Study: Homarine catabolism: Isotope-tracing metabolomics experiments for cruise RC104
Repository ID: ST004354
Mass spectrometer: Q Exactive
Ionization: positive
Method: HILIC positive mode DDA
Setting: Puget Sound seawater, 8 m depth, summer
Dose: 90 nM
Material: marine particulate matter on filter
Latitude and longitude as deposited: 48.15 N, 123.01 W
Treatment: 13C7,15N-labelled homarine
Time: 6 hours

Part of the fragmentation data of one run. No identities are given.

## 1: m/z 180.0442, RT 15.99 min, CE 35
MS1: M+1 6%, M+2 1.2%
strong (>30%): 56.9656 116.0022 134.0125
medium (5-30%): 97.9917 100.0247 152.0229 153.0093 157.0285 174.9848 174.9915
weak (<5%): 72.1040 118.0351 139.0178 156.9806

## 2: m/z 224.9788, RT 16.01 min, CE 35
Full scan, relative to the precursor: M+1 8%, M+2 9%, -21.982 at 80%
strong (>30%): 178.9470 196.9576 201.9630 219.9734
medium (5-30%): 96.0811 134.9988 153.0094 158.0148 176.0254 208.1805 224.9791
weak (<5%): 160.9369 199.0419 201.9294

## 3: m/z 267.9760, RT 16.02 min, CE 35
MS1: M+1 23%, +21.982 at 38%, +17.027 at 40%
strong (>30%): 216.6291
medium (5-30%): 67.6826 70.5058 75.3567 75.3703 78.7410 93.9578 174.9912

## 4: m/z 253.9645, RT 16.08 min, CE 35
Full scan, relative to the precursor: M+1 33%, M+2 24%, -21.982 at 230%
strong (>30%): 212.9380 230.9487
medium (5-30%): 63.8866 65.9458 222.1344 223.8671 248.9464 253.9643
weak (<5%): 66.0371

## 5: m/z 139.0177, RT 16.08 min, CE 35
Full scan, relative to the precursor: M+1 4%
strong (>30%): 56.9655
medium (5-30%): 97.9916 103.9510 116.0023 134.0125

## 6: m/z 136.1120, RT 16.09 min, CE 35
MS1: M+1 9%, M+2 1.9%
strong (>30%): 136.1121
weak (<5%): 121.0888

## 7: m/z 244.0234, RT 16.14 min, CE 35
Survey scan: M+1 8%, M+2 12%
strong (>30%): 100.0247 179.9810 197.9918
medium (5-30%): 118.0352 202.9973 215.9564 221.0077 226.1802 233.9674 238.9347 238.9722
weak (<5%): 82.0146 123.0406 214.9557

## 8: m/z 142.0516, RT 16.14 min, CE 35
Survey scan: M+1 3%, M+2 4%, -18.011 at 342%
strong (>30%): 96.0528 106.0482 110.8888 136.9962
medium (5-30%): 60.0450 69.0887 86.0968

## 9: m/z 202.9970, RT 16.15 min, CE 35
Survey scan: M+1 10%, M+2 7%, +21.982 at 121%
strong (>30%): 100.0247 118.0351 128.9536 179.9811 197.9917
medium (5-30%): 82.0144 202.9971
weak (<5%): 123.0405 141.0508 144.9275 161.0964

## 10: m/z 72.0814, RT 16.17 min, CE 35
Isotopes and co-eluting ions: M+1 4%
strong (>30%): 72.0814
medium (5-30%): 55.0550 57.0580
weak (<5%): 53.0394 56.0502

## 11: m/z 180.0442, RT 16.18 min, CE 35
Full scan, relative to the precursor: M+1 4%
strong (>30%): 56.9655 116.0021 134.0125
medium (5-30%): 97.9917 100.0247 118.0350 152.0230 153.0094 157.0285 174.9844 174.9917
weak (<5%): 71.9549 139.0178 156.9805

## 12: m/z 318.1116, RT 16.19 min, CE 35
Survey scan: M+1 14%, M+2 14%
strong (>30%): 248.0434 289.9240 290.0900 295.0955 313.1061
medium (5-30%): 230.0327 254.0328 270.0643 272.0428 272.0794 288.0746 294.8934 294.9245 312.9030

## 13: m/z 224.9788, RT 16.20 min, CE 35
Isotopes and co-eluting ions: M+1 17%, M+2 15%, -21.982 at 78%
strong (>30%): 178.9471 196.9578 201.9630 219.9735
medium (5-30%): 96.0812 134.9988 153.0092 158.0148 176.0252 208.1807 224.9788
weak (<5%): 139.1227 199.0412 201.9295

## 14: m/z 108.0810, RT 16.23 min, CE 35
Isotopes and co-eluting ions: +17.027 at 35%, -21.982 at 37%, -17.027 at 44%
strong (>30%): 108.0811
weak (<5%): 69.0735 81.0451

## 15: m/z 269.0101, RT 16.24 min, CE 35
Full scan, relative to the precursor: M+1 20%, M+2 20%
strong (>30%): 128.9535
medium (5-30%): 50.9025 72.0433 72.9230 126.8622 134.9989 153.0095 158.0146 176.0254 242.8835

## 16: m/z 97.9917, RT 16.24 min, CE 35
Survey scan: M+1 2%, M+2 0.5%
strong (>30%): 56.9655

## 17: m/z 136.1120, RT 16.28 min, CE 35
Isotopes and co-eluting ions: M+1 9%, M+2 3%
strong (>30%): 136.1120
weak (<5%): 121.0887

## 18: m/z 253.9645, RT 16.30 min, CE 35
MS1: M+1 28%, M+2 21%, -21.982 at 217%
strong (>30%): 212.9382 230.9487
medium (5-30%): 85.8687 118.8355 203.1898 226.9386 229.1315 248.9467 253.9641
weak (<5%): 68.9578 69.0368 82.0772 125.0199

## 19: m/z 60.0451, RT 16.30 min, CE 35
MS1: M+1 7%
strong (>30%): 60.0451 60.0644
medium (5-30%): 60.0581

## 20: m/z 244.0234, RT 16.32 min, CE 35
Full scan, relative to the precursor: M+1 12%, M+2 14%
strong (>30%): 100.0247 179.9810 197.9917
medium (5-30%): 118.0351 202.9967 215.9564 221.0073 226.1796 233.9671 238.9346 238.9726
weak (<5%): 131.0858 220.9242 232.9657

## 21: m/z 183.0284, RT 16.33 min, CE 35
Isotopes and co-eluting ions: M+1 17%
strong (>30%): 136.9963 155.0068 160.0122 178.0228
medium (5-30%): 110.0715 135.9917 154.0101 166.1336
weak (<5%): 69.0704 127.0701 136.0002 153.0092

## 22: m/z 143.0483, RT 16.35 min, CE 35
strong (>30%): 120.0238
medium (5-30%): 60.9584 97.0081 100.1126 104.0110 110.9296 116.8777 137.9981 138.0343

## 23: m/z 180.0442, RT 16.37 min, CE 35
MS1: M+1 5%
strong (>30%): 56.9655 116.0021 134.0125
medium (5-30%): 97.9917 100.0247 134.9989 152.0227 153.0093 156.9806 157.0284 174.9840 174.9921
weak (<5%): 118.0351 120.0809

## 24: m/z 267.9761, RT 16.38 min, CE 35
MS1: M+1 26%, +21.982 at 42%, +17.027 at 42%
strong (>30%): 68.9080 71.0817 116.0437 127.0983 128.9539 139.0110 145.8179 210.9288 224.7589

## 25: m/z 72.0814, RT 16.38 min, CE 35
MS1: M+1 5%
strong (>30%): 72.0815
medium (5-30%): 55.0550 57.0581

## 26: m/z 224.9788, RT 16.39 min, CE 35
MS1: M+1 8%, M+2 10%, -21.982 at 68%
strong (>30%): 178.9469 196.9575 201.9629 219.9734
medium (5-30%): 96.0812 134.9989 153.0094 158.0148 176.0252 201.9293 208.1806 224.9790
weak (<5%): 70.0657 199.0412

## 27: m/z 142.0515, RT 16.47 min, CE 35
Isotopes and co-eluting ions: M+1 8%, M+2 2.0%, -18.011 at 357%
strong (>30%): 70.0657 72.0637 96.0531 96.0813 125.1586 136.9964

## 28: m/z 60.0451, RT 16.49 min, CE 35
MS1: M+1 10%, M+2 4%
strong (>30%): 60.0451 60.0644
medium (5-30%): 60.0581

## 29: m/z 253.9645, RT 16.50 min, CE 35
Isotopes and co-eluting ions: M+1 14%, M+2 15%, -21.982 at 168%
strong (>30%): 212.9382 230.9487
medium (5-30%): 248.9458 249.0777 253.9646
weak (<5%): 58.9576 61.9507 118.0260 132.8279 174.9975 226.9457

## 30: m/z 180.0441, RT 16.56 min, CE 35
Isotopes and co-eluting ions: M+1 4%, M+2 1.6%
strong (>30%): 56.9655 116.0021 134.0125
medium (5-30%): 97.9916 100.0245 134.9989 139.0177 152.0229 153.0094 156.9809 157.0283 174.9842 174.9921
weak (<5%): 118.0352
